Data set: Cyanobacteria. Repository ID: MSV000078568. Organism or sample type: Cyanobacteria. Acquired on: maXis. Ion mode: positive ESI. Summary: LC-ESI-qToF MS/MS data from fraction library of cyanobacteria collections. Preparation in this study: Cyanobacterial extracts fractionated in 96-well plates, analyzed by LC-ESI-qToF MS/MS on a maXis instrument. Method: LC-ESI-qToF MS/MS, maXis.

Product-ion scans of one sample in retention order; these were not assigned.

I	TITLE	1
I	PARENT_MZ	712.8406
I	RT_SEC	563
Peak m/z | abundance
:-: | :-:
226.947 | 200
272.185 | 176
322.883 | 190
327.253 | 171
356.908 | 186
367.685 | 233
371.154 | 167
381.335 | 171
385.308 | 167
396.056 | 205
402.258 | 209
423.240 | 214
430.930 | 167
446.810 | 195
463.193 | 181
529.155 | 186
536.463 | 1000
536.618 | 143
537.471 | 552
548.227 | 186
550.484 | 209
556.593 | 181
558.934 | 171
570.280 | 186
578.267 | 176
625.874 | 219
703.782 | 190
710.450 | 138
//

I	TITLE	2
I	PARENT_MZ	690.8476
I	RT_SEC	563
Peak m/z | abundance
:-: | :-:
141.013 | 76
151.138 | 80
159.087 | 69
200.965 | 76
226.946 | 75
238.912 | 88
252.268 | 140
270.278 | 376
271.276 | 156
273.282 | 76
282.884 | 69
282.908 | 71
288.166 | 99
335.139 | 69
390.277 | 80
430.921 | 101
465.169 | 69
478.460 | 146
479.460 | 75
496.465 | 542
497.468 | 217
499.471 | 132
514.480 | 1000
515.486 | 362
516.486 | 130
601.540 | 69
688.500 | 121
689.266 | 126
//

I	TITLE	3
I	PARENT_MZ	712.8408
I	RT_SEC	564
Peak m/z | abundance
:-: | :-:
90.970 | 59
158.962 | 124
191.079 | 64
226.952 | 105
286.241 | 64
288.934 | 66
350.128 | 70
373.800 | 60
415.998 | 69
425.286 | 60
436.811 | 63
442.871 | 69
447.408 | 59
486.255 | 66
510.291 | 60
521.448 | 69
536.465 | 1000
537.464 | 351
538.472 | 157
539.477 | 67
540.225 | 61
575.143 | 78
612.728 | 64
644.221 | 88
666.495 | 59
667.271 | 60
692.207 | 91
709.484 | 111
//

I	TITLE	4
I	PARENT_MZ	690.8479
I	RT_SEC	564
Peak m/z | abundance
:-: | :-:
137.125 | 44
158.963 | 49
209.193 | 49
226.246 | 43
240.265 | 41
244.223 | 164
245.234 | 47
252.266 | 303
253.271 | 108
266.039 | 42
270.276 | 286
271.282 | 98
288.288 | 40
411.360 | 38
424.904 | 46
478.455 | 62
479.517 | 47
491.190 | 37
496.469 | 708
497.472 | 189
498.475 | 72
514.317 | 41
514.482 | 1000
515.484 | 315
516.488 | 124
554.474 | 39
589.794 | 37
672.503 | 59
//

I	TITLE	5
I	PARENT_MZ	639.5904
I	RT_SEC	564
Peak m/z | abundance
:-: | :-:
195.013 | 454
226.950 | 606
350.851 | 447
357.144 | 356
452.221 | 508
465.229 | 561
466.224 | 394
479.234 | 545
480.245 | 545
492.881 | 356
502.230 | 386
503.244 | 917
508.280 | 538
535.267 | 1000
536.276 | 682
549.252 | 447
551.256 | 439
552.266 | 447
553.271 | 432
565.242 | 379
565.274 | 432
578.292 | 363
579.262 | 568
590.291 | 363
594.291 | 424
622.287 | 424
637.292 | 992
637.381 | 613
//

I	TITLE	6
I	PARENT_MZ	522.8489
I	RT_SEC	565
Peak m/z | abundance
:-: | :-:
216.140 | 682
226.943 | 572
271.328 | 1000
284.255 | 619
285.266 | 714
324.225 | 714
387.238 | 555
388.844 | 667
406.853 | 698
468.208 | 682
474.173 | 730
478.973 | 762
515.956 | 810
518.264 | 746
520.399 | 857
520.577 | 968
520.944 | 667
//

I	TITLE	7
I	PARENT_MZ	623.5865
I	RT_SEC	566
Peak m/z | abundance
:-: | :-:
158.958 | 174
177.116 | 190
220.937 | 225
226.949 | 202
336.944 | 174
340.364 | 186
408.757 | 182
434.220 | 182
435.212 | 308
461.187 | 182
463.219 | 269
475.200 | 174
477.219 | 340
486.242 | 182
529.829 | 182
531.323 | 174
543.143 | 194
549.248 | 221
550.253 | 1000
551.260 | 518
552.274 | 170
555.140 | 166
573.826 | 166
577.259 | 249
579.292 | 178
604.588 | 217
606.269 | 213
620.357 | 182
//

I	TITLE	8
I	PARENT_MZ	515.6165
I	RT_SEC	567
Peak m/z | abundance
:-: | :-:
137.941 | 1000
155.065 | 760
192.923 | 840
249.097 | 760
262.881 | 700
284.862 | 920
290.027 | 720
294.948 | 780
299.206 | 760
377.993 | 740
387.299 | 900
420.857 | 860
430.917 | 720
446.844 | 700
457.059 | 720
486.360 | 760
//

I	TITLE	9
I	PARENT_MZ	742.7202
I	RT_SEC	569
Peak m/z | abundance
:-: | :-:
105.072 | 63
135.003 | 58
158.964 | 101
174.932 | 59
226.953 | 131
279.139 | 58
312.791 | 55
376.876 | 65
381.156 | 62
421.234 | 127
422.233 | 62
466.892 | 58
487.264 | 65
489.230 | 60
523.304 | 59
523.595 | 57
623.309 | 65
624.334 | 88
634.318 | 247
650.318 | 122
651.332 | 95
652.322 | 88
655.293 | 62
708.951 | 84
708.996 | 63
724.348 | 1000
725.353 | 642
726.350 | 102
//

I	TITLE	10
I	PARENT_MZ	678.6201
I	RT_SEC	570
Peak m/z | abundance
:-: | :-:
158.968 | 380
334.906 | 285
353.102 | 249
404.915 | 330
420.241 | 303
437.289 | 231
451.208 | 303
452.214 | 299
465.218 | 326
466.231 | 371
467.230 | 353
475.252 | 258
475.300 | 276
483.477 | 231
492.211 | 394
561.286 | 244
577.264 | 1000
577.327 | 262
578.274 | 380
579.302 | 335
586.232 | 235
604.259 | 679
605.254 | 543
634.311 | 317
643.267 | 226
660.291 | 461
675.471 | 312
676.762 | 226
//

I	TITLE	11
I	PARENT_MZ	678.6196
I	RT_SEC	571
Peak m/z | abundance
:-: | :-:
134.085 | 397
158.966 | 397
226.943 | 555
288.940 | 381
380.818 | 444
418.851 | 365
451.210 | 627
458.941 | 404
466.231 | 802
466.541 | 404
467.226 | 349
474.931 | 381
475.233 | 397
479.286 | 333
548.227 | 389
577.274 | 1000
579.310 | 349
586.825 | 349
605.252 | 563
625.869 | 404
635.985 | 413
637.245 | 349
638.365 | 421
643.261 | 349
672.972 | 381
674.258 | 357
675.463 | 809
676.465 | 397
//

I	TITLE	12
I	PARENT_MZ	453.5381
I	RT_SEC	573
Peak m/z | abundance
:-: | :-:
172.859 | 849
226.947 | 621
227.251 | 530
239.118 | 878
314.849 | 530
316.853 | 530
317.896 | 667
327.259 | 591
337.854 | 712
351.145 | 545
353.281 | 712
367.239 | 621
372.193 | 697
378.294 | 621
384.200 | 621
391.724 | 1000
394.849 | 561
445.276 | 530
450.363 | 530
//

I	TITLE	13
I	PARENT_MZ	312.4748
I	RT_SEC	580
Peak m/z | abundance
:-: | :-:
88.073 | 575
270.965 | 525
310.126 | 600
310.308 | 1000
//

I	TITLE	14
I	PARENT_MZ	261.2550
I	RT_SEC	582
Peak m/z | abundance
:-: | :-:
142.154 | 745
208.139 | 936
217.115 | 1000
258.291 | 1000
259.282 | 532
//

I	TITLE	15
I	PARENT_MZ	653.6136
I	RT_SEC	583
Peak m/z | abundance
:-: | :-:
362.920 | 422
407.211 | 480
451.211 | 393
452.220 | 387
465.233 | 341
466.232 | 878
492.210 | 566
493.261 | 439
503.240 | 514
504.259 | 347
507.272 | 1000
508.276 | 694
535.268 | 711
537.263 | 324
550.276 | 376
551.262 | 711
552.274 | 532
553.273 | 503
554.271 | 520
562.248 | 376
564.277 | 376
566.295 | 509
566.330 | 474
579.263 | 809
580.263 | 353
581.312 | 347
609.325 | 480
635.287 | 439
//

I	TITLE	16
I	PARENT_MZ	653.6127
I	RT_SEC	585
Peak m/z | abundance
:-: | :-:
226.946 | 1000
434.263 | 404
451.206 | 424
465.223 | 847
466.227 | 913
492.220 | 616
502.227 | 470
503.231 | 596
508.276 | 794
521.292 | 655
535.274 | 1000
536.255 | 424
549.277 | 827
550.292 | 470
552.274 | 616
561.242 | 556
566.289 | 655
567.290 | 483
568.304 | 437
576.264 | 371
579.266 | 510
593.273 | 695
594.276 | 655
607.295 | 450
620.407 | 404
620.911 | 457
635.280 | 662
651.275 | 529
//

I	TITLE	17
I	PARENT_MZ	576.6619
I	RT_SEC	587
Peak m/z | abundance
:-: | :-:
133.085 | 357
226.953 | 331
233.126 | 279
298.230 | 286
305.160 | 279
306.889 | 266
308.876 | 325
315.047 | 247
324.920 | 279
358.273 | 279
369.167 | 247
371.146 | 247
372.155 | 240
383.826 | 435
386.266 | 247
430.906 | 377
442.872 | 299
450.820 | 279
508.162 | 305
523.345 | 273
523.800 | 260
534.239 | 247
549.337 | 260
555.360 | 286
564.924 | 266
573.915 | 286
574.396 | 1000
574.903 | 253
//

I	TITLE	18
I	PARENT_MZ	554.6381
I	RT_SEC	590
Peak m/z | abundance
:-: | :-:
101.093 | 400
133.085 | 473
144.075 | 400
215.141 | 409
221.139 | 500
226.948 | 664
227.183 | 400
302.137 | 455
334.197 | 436
423.357 | 382
451.358 | 527
486.862 | 536
493.766 | 436
494.598 | 400
531.379 | 636
540.393 | 391
543.390 | 673
543.887 | 436
544.383 | 473
547.666 | 455
551.266 | 1000
551.617 | 491
551.836 | 482
551.894 | 391
552.269 | 673
552.348 | 518
552.397 | 445
552.586 | 400
//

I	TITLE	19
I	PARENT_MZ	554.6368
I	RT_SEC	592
Peak m/z | abundance
:-: | :-:
133.088 | 432
135.122 | 500
145.100 | 455
162.936 | 409
199.094 | 432
221.128 | 455
226.950 | 1000
254.298 | 534
275.169 | 455
275.195 | 489
309.893 | 477
363.184 | 580
378.297 | 443
417.296 | 477
417.743 | 477
419.229 | 432
447.297 | 500
472.915 | 409
475.350 | 432
489.805 | 420
543.867 | 614
551.892 | 977
552.057 | 500
552.266 | 568
552.319 | 557
552.473 | 534
552.557 | 443
552.897 | 500
//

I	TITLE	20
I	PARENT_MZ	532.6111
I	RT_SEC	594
Peak m/z | abundance
:-: | :-:
97.126 | 661
221.131 | 616
226.953 | 661
269.315 | 569
280.832 | 554
362.918 | 677
381.796 | 631
385.362 | 784
408.780 | 539
429.356 | 631
481.273 | 661
529.648 | 631
529.827 | 723
529.873 | 661
530.303 | 754
530.370 | 861
530.890 | 1000
//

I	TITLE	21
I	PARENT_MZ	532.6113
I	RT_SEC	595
Peak m/z | abundance
:-: | :-:
122.060 | 430
133.058 | 289
158.960 | 364
210.919 | 397
213.112 | 397
254.142 | 339
260.998 | 289
277.139 | 339
277.186 | 380
280.882 | 380
305.774 | 372
339.240 | 331
347.803 | 314
352.816 | 347
395.723 | 306
395.940 | 347
398.896 | 306
399.277 | 405
417.739 | 413
420.509 | 471
420.995 | 306
463.903 | 355
466.323 | 322
521.356 | 347
521.865 | 504
525.654 | 339
530.088 | 331
530.522 | 1000
//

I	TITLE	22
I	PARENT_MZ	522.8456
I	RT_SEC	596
Peak m/z | abundance
:-: | :-:
115.119 | 533
160.079 | 533
239.074 | 402
252.881 | 719
253.867 | 392
254.286 | 477
270.310 | 701
271.319 | 420
298.160 | 448
320.861 | 1000
322.832 | 402
331.838 | 458
348.676 | 402
349.115 | 477
358.174 | 505
428.870 | 486
429.278 | 392
435.273 | 477
441.012 | 411
449.847 | 402
451.423 | 467
464.529 | 430
480.509 | 402
486.280 | 533
498.497 | 486
503.423 | 402
503.686 | 420
520.582 | 943
//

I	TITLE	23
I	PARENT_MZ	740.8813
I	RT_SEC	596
Peak m/z | abundance
:-: | :-:
221.940 | 110
237.103 | 84
260.928 | 94
265.965 | 84
294.933 | 92
311.293 | 84
316.818 | 101
338.274 | 89
397.237 | 89
452.290 | 92
468.879 | 89
516.290 | 99
525.481 | 84
546.518 | 127
561.312 | 87
564.495 | 1000
564.664 | 87
565.500 | 249
566.493 | 108
582.865 | 89
583.917 | 120
606.497 | 108
624.964 | 84
634.887 | 157
698.692 | 99
708.461 | 99
725.344 | 103
730.455 | 84
//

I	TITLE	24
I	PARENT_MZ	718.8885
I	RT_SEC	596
Peak m/z | abundance
:-: | :-:
123.127 | 68
174.936 | 72
226.948 | 115
233.224 | 116
238.250 | 273
251.236 | 109
256.261 | 396
268.259 | 163
270.272 | 116
274.274 | 101
280.254 | 83
298.274 | 94
299.275 | 97
362.927 | 96
430.936 | 81
495.401 | 98
506.493 | 249
507.497 | 82
515.897 | 67
524.503 | 657
525.505 | 182
526.519 | 179
527.513 | 97
542.514 | 1000
543.517 | 365
597.798 | 68
700.534 | 75
716.833 | 71
//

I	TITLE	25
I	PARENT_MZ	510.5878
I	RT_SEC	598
Peak m/z | abundance
:-: | :-:
158.966 | 128
185.991 | 123
188.101 | 137
243.289 | 131
271.315 | 139
319.032 | 120
323.322 | 117
363.936 | 145
373.211 | 156
373.712 | 126
397.231 | 101
409.332 | 117
444.886 | 139
453.781 | 104
464.525 | 98
466.500 | 96
467.265 | 107
467.803 | 112
468.023 | 101
479.347 | 104
482.253 | 104
499.346 | 126
500.338 | 128
507.304 | 210
507.794 | 98
507.857 | 101
508.581 | 1000
508.875 | 107
//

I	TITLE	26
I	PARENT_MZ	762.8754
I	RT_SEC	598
Peak m/z | abundance
:-: | :-:
160.979 | 563
187.143 | 563
226.954 | 1000
257.255 | 563
325.217 | 577
328.231 | 620
350.798 | 775
360.252 | 676
369.870 | 592
419.271 | 563
434.290 | 577
448.300 | 549
492.284 | 549
494.569 | 563
518.258 | 577
536.276 | 620
536.320 | 648
542.874 | 577
554.455 | 592
564.506 | 775
606.529 | 733
659.497 | 733
669.200 | 592
746.507 | 761
747.542 | 620
759.696 | 606
760.063 | 676
760.548 | 761
//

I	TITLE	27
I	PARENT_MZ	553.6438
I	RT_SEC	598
Peak m/z | abundance
:-: | :-:
228.813 | 628
243.171 | 671
276.161 | 700
282.315 | 557
290.196 | 500
352.899 | 500
352.929 | 500
418.945 | 500
464.512 | 528
485.347 | 514
508.359 | 557
510.511 | 700
518.830 | 700
528.501 | 571
531.676 | 643
542.382 | 628
543.377 | 614
550.618 | 471
550.695 | 657
551.271 | 800
551.344 | 1000
551.885 | 628
553.636 | 457
//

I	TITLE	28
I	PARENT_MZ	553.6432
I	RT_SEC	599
Peak m/z | abundance
:-: | :-:
216.921 | 764
226.950 | 555
233.034 | 611
265.162 | 764
271.321 | 569
280.264 | 569
315.067 | 653
320.865 | 583
337.861 | 541
338.299 | 555
341.248 | 569
417.284 | 555
420.881 | 569
464.250 | 583
467.101 | 569
488.771 | 597
520.580 | 555
527.983 | 778
529.887 | 555
530.345 | 625
532.497 | 611
551.310 | 597
551.345 | 1000
551.421 | 666
551.465 | 541
551.621 | 778
551.825 | 666
551.881 | 625
//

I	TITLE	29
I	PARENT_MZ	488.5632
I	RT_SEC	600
Peak m/z | abundance
:-: | :-:
128.988 | 455
158.958 | 422
166.142 | 489
226.952 | 444
232.132 | 500
249.112 | 433
256.059 | 500
257.152 | 411
281.927 | 389
288.915 | 767
308.896 | 422
351.189 | 511
351.696 | 589
356.924 | 589
365.140 | 400
385.179 | 389
411.795 | 600
422.331 | 511
437.232 | 444
443.200 | 500
443.812 | 400
451.076 | 400
477.338 | 1000
477.838 | 544
485.381 | 455
485.840 | 622
486.114 | 400
486.345 | 567
//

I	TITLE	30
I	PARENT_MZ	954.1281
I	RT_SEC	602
Peak m/z | abundance
:-: | :-:
158.966 | 293
226.948 | 1000
290.959 | 349
362.938 | 293
381.303 | 398
394.873 | 333
430.915 | 586
475.074 | 398
477.175 | 317
489.894 | 317
494.551 | 553
524.847 | 309
551.189 | 293
564.848 | 317
583.259 | 293
592.749 | 293
613.191 | 293
641.446 | 325
672.271 | 293
719.910 | 374
749.507 | 504
812.740 | 309
816.479 | 317
839.466 | 325
849.258 | 301
917.298 | 333
951.571 | 455
952.506 | 317
//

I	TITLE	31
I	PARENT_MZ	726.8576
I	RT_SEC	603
Peak m/z | abundance
:-: | :-:
157.087 | 61
158.963 | 55
199.028 | 59
202.102 | 71
216.054 | 57
259.131 | 62
298.918 | 62
313.272 | 71
321.871 | 59
357.199 | 64
363.041 | 57
430.913 | 71
434.883 | 57
472.246 | 85
520.503 | 55
532.458 | 99
534.473 | 62
538.257 | 66
550.480 | 1000
551.489 | 309
552.485 | 158
589.238 | 61
591.142 | 76
592.822 | 62
623.880 | 59
662.925 | 58
685.434 | 81
709.522 | 93
//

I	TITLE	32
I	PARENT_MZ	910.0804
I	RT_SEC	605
Peak m/z | abundance
:-: | :-:
158.962 | 695
226.840 | 214
226.949 | 1000
235.129 | 251
277.919 | 225
294.930 | 545
381.004 | 225
430.917 | 273
447.922 | 257
498.894 | 556
523.595 | 225
566.886 | 417
634.878 | 299
636.870 | 235
674.430 | 267
702.864 | 267
711.081 | 219
740.563 | 267
741.560 | 251
764.514 | 262
770.848 | 604
838.076 | 278
838.894 | 284
905.559 | 267
905.702 | 407
906.587 | 257
907.587 | 225
908.120 | 273
//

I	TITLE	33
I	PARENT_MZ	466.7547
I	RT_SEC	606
Peak m/z | abundance
:-: | :-:
158.960 | 438
167.084 | 636
201.051 | 469
212.237 | 427
219.091 | 427
240.902 | 438
242.280 | 688
242.916 | 417
263.125 | 490
266.142 | 427
279.071 | 406
285.839 | 406
341.311 | 552
357.132 | 500
367.952 | 438
396.710 | 490
405.244 | 427
429.844 | 656
443.246 | 459
453.857 | 500
460.165 | 417
460.323 | 490
463.782 | 1000
464.276 | 521
464.757 | 656
465.177 | 730
465.217 | 709
465.250 | 970
//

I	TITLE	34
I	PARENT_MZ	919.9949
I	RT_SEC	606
Peak m/z | abundance
:-: | :-:
158.961 | 175
226.951 | 1000
230.115 | 175
294.936 | 258
306.896 | 319
378.813 | 175
466.521 | 267
492.447 | 201
504.239 | 258
520.413 | 175
531.229 | 249
537.266 | 223
559.260 | 249
581.247 | 175
591.261 | 943
594.245 | 201
605.818 | 183
621.234 | 183
625.220 | 179
627.210 | 175
638.210 | 210
651.905 | 179
659.295 | 275
677.294 | 315
677.981 | 179
801.717 | 188
807.739 | 188
853.468 | 214
//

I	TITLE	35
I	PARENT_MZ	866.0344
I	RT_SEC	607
Peak m/z | abundance
:-: | :-:
125.935 | 451
215.908 | 428
226.950 | 615
227.203 | 571
228.921 | 560
270.977 | 681
286.982 | 461
287.015 | 659
295.935 | 440
325.102 | 648
345.163 | 440
358.973 | 505
362.928 | 604
363.936 | 451
489.390 | 451
542.799 | 440
583.255 | 1000
606.504 | 440
655.262 | 890
694.539 | 461
702.838 | 451
725.345 | 703
726.351 | 451
749.273 | 440
762.492 | 780
795.387 | 901
795.439 | 440
831.550 | 461
//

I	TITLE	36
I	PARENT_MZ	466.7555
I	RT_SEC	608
Peak m/z | abundance
:-: | :-:
97.965 | 417
158.962 | 278
214.259 | 435
226.944 | 765
230.121 | 409
242.284 | 1000
243.907 | 339
243.938 | 391
249.784 | 313
261.159 | 391
264.955 | 382
270.312 | 609
319.099 | 313
320.744 | 365
324.722 | 339
334.846 | 313
335.703 | 330
343.303 | 452
346.236 | 452
353.804 | 330
354.422 | 496
378.139 | 391
398.757 | 365
401.260 | 304
455.728 | 365
464.330 | 339
464.388 | 357
465.173 | 330
//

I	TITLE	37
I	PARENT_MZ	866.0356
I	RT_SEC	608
Peak m/z | abundance
:-: | :-:
190.959 | 375
240.078 | 384
263.134 | 393
282.970 | 375
292.066 | 447
320.862 | 858
336.144 | 348
362.927 | 706
387.024 | 732
401.057 | 348
437.205 | 357
466.513 | 348
482.759 | 384
483.778 | 375
560.873 | 429
583.254 | 715
584.244 | 384
606.533 | 366
655.273 | 384
697.347 | 393
725.356 | 777
728.786 | 420
753.390 | 366
768.391 | 447
778.367 | 366
795.399 | 1000
796.392 | 572
810.382 | 366
//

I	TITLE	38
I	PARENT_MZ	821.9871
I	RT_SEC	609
Peak m/z | abundance
:-: | :-:
174.936 | 270
226.948 | 1000
294.946 | 256
306.895 | 262
315.901 | 262
319.217 | 256
339.153 | 262
345.015 | 256
352.159 | 284
362.930 | 256
378.913 | 270
400.686 | 291
408.893 | 277
412.021 | 270
441.309 | 284
454.446 | 305
454.777 | 277
464.889 | 270
479.817 | 248
506.396 | 397
548.805 | 305
566.874 | 262
657.301 | 248
683.632 | 248
774.514 | 256
786.061 | 192
818.547 | 277
//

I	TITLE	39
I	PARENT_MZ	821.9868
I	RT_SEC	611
Peak m/z | abundance
:-: | :-:
129.987 | 322
158.960 | 464
216.923 | 336
226.948 | 1000
239.228 | 329
243.168 | 336
288.917 | 314
294.934 | 350
310.826 | 300
351.226 | 329
362.924 | 765
413.234 | 293
420.893 | 357
467.527 | 314
480.911 | 379
515.896 | 357
521.879 | 307
522.609 | 364
537.531 | 293
549.854 | 322
551.418 | 343
563.491 | 371
702.853 | 343
726.583 | 307
785.554 | 314
786.554 | 314
793.910 | 486
813.489 | 322
//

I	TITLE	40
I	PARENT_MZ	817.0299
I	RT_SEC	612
Peak m/z | abundance
:-: | :-:
158.961 | 711
189.225 | 402
198.999 | 402
216.911 | 392
217.929 | 433
226.952 | 443
243.944 | 474
263.163 | 454
327.057 | 454
338.889 | 433
362.927 | 1000
389.203 | 402
417.260 | 433
439.204 | 505
443.896 | 392
456.846 | 402
472.899 | 423
485.386 | 392
489.027 | 515
522.597 | 608
542.456 | 485
549.812 | 402
563.917 | 412
770.896 | 433
801.468 | 454
813.500 | 959
814.698 | 412
815.497 | 454
//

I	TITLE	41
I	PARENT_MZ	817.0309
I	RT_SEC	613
Peak m/z | abundance
:-: | :-:
109.102 | 431
158.958 | 325
216.926 | 342
226.952 | 1000
228.957 | 325
242.919 | 358
268.957 | 301
306.889 | 309
327.125 | 398
335.954 | 358
350.343 | 317
362.928 | 488
389.851 | 398
396.769 | 309
415.774 | 309
430.907 | 708
466.525 | 455
485.802 | 333
559.328 | 488
583.244 | 317
635.865 | 309
639.855 | 301
651.285 | 398
732.898 | 415
748.478 | 447
786.052 | 374
814.567 | 358
815.524 | 537
//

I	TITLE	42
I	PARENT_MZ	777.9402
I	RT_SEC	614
Peak m/z | abundance
:-: | :-:
214.160 | 854
220.138 | 587
226.948 | 880
239.010 | 587
270.312 | 534
281.139 | 547
298.236 | 640
305.171 | 560
305.207 | 507
308.151 | 720
335.218 | 587
343.129 | 520
362.920 | 1000
369.032 | 494
383.255 | 654
385.217 | 574
413.258 | 534
434.841 | 520
482.750 | 587
495.294 | 640
498.890 | 627
522.834 | 547
550.470 | 494
739.614 | 560
771.885 | 534
774.655 | 520
776.020 | 507
776.303 | 547
//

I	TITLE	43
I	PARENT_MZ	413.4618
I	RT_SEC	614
Peak m/z | abundance
:-: | :-:
197.224 | 685
241.060 | 534
301.144 | 576
303.149 | 548
371.161 | 1000
380.938 | 521
410.471 | 479
411.302 | 809
411.310 | 767
//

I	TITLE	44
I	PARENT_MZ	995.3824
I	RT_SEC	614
Peak m/z | abundance
:-: | :-:
226.949 | 93
226.980 | 75
269.133 | 63
322.871 | 66
341.270 | 65
355.246 | 62
357.195 | 59
365.151 | 59
366.906 | 59
413.258 | 62
414.270 | 56
431.003 | 81
469.431 | 56
473.327 | 59
474.328 | 71
494.560 | 56
497.298 | 59
522.595 | 1000
522.666 | 63
523.598 | 323
524.598 | 63
526.384 | 60
599.127 | 58
672.771 | 56
714.363 | 56
802.093 | 62
871.288 | 66
932.820 | 58
//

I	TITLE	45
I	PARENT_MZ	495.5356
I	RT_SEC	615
Peak m/z | abundance
:-: | :-:
158.966 | 150
184.804 | 52
213.796 | 54
226.920 | 60
226.949 | 1000
242.287 | 94
257.123 | 53
259.080 | 55
270.314 | 75
294.932 | 120
337.151 | 54
343.671 | 54
362.925 | 148
362.995 | 57
363.807 | 53
427.104 | 65
433.489 | 62
443.145 | 57
447.769 | 83
453.776 | 86
466.822 | 60
486.706 | 55
492.535 | 58
493.407 | 91
493.497 | 87
//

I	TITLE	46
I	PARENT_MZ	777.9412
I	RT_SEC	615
Peak m/z | abundance
:-: | :-:
120.983 | 639
242.929 | 672
260.889 | 672
298.865 | 721
304.144 | 639
310.131 | 672
319.252 | 836
329.241 | 1000
356.902 | 656
362.930 | 672
495.305 | 672
506.852 | 721
507.135 | 967
538.916 | 770
540.978 | 639
550.478 | 639
561.391 | 656
570.807 | 639
609.678 | 672
620.544 | 836
645.615 | 918
666.109 | 836
697.577 | 672
712.391 | 656
738.830 | 688
746.888 | 754
774.524 | 852
774.872 | 934
//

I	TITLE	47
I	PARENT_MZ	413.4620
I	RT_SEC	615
Peak m/z | abundance
:-: | :-:
109.098 | 289
199.997 | 289
221.110 | 321
226.953 | 313
240.976 | 391
298.119 | 367
301.142 | 1000
302.152 | 297
337.115 | 289
341.215 | 352
344.129 | 336
345.137 | 305
349.185 | 375
371.091 | 383
371.158 | 962
383.797 | 274
410.484 | 797
411.305 | 242
411.345 | 297
411.482 | 281
//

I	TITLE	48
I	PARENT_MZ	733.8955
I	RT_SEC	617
Peak m/z | abundance
:-: | :-:
90.973 | 185
158.963 | 327
192.176 | 244
200.946 | 224
226.948 | 1000
238.260 | 190
252.872 | 220
255.060 | 190
256.260 | 400
283.245 | 273
305.920 | 239
320.861 | 185
329.254 | 190
362.927 | 215
430.912 | 220
461.878 | 200
499.604 | 210
523.599 | 195
539.518 | 185
539.600 | 215
556.530 | 473
594.854 | 205
637.340 | 234
714.538 | 195
715.246 | 185
728.289 | 185
731.432 | 239
731.601 | 185
//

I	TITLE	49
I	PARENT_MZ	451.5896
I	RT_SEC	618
Peak m/z | abundance
:-: | :-:
167.169 | 556
190.088 | 570
226.950 | 1000
309.123 | 598
314.852 | 653
336.852 | 667
338.157 | 500
371.160 | 570
382.298 | 931
384.062 | 542
388.791 | 528
413.256 | 333
414.273 | 500
434.148 | 750
449.197 | 556
449.290 | 611
//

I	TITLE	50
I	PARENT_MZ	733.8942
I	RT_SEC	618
Peak m/z | abundance
:-: | :-:
127.935 | 257
157.007 | 344
158.957 | 383
163.149 | 295
226.214 | 240
226.953 | 498
227.217 | 312
235.910 | 273
238.254 | 426
256.258 | 377
294.936 | 273
346.247 | 235
362.858 | 246
362.921 | 317
392.957 | 344
419.225 | 262
429.253 | 273
430.914 | 295
464.533 | 240
520.508 | 344
538.518 | 448
539.521 | 350
540.529 | 246
556.526 | 1000
557.531 | 519
566.900 | 301
662.545 | 279
714.535 | 366
//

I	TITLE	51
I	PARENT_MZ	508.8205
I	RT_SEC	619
Peak m/z | abundance
:-: | :-:
158.960 | 475
161.087 | 451
207.128 | 536
256.262 | 451
256.291 | 573
257.302 | 536
270.302 | 439
271.333 | 427
284.302 | 610
285.297 | 536
291.922 | 500
308.895 | 597
318.782 | 451
345.110 | 427
368.936 | 463
371.163 | 463
413.263 | 427
426.142 | 597
439.149 | 427
465.291 | 610
466.485 | 439
486.823 | 536
493.546 | 512
501.953 | 451
506.412 | 573
506.589 | 1000
507.272 | 451
507.315 | 500
//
